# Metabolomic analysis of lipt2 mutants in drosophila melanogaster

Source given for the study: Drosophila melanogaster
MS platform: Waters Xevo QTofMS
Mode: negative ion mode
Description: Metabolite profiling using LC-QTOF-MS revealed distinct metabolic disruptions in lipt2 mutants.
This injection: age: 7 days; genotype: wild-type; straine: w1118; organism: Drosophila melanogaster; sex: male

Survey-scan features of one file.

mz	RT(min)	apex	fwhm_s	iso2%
142.016	18.62	9.1e0	11	-
144.975	18.63	6.1e0	4	-
300.956	18.63	3.0e0	4	-
232.977	18.64	7.1e0	5	-
72.946	18.64	5.1e0	6	-
118.928	18.66	2.0e1	19	-
134.946	18.66	1.8e1	7	-
216.925	18.66	1.6e1	7	-
172.828	18.66	1.1e1	5	-
182.077	18.66	3.0e0	7	-
132.943	18.67	3.0e1	8	-
134.866	18.67	7.1e0	6	-
534.901	18.67	5.7e0	5	-
125.044	18.67	5.1e0	4	-
244.964	18.69	8.1e0	11	-
104.953	18.69	6.1e0	13	-
128.957	18.70	1.5e1	11	-
218.921	18.73	1.1e1	6	-
184.824	18.73	4.1e0	3	-
162.915	18.73	3.0e0	9	-
216.928	18.74	1.6e1	8	-
231.976	18.74	1.1e1	5	-
227.930	18.74	3.0e0	6	-
116.973	18.76	2.9e1	27	-
240.971	18.76	2.0e1	3	-
336.965	18.76	6.1e0	6	-
201.952	18.76	3.0e0	6	-
92.927	18.78	2.0e1	9	-
157.993	18.78	8.1e0	8	-
114.053	18.78	5.1e0	3	-
194.955	18.78	4.1e0	6	-
134.941	18.79	1.7e1	8	-
192.959	18.80	1.8e1	29	-
217.047	18.80	1.7e1	11	-
102.957	18.80	1.0e1	9	-
119.037	18.80	5.7e0	6	-
540.665	18.80	2.0e0	6	-
217.051	18.84	1.4e1	6	-
172.833	18.85	2.2e1	3	-
194.877	18.85	1.3e1	19	-
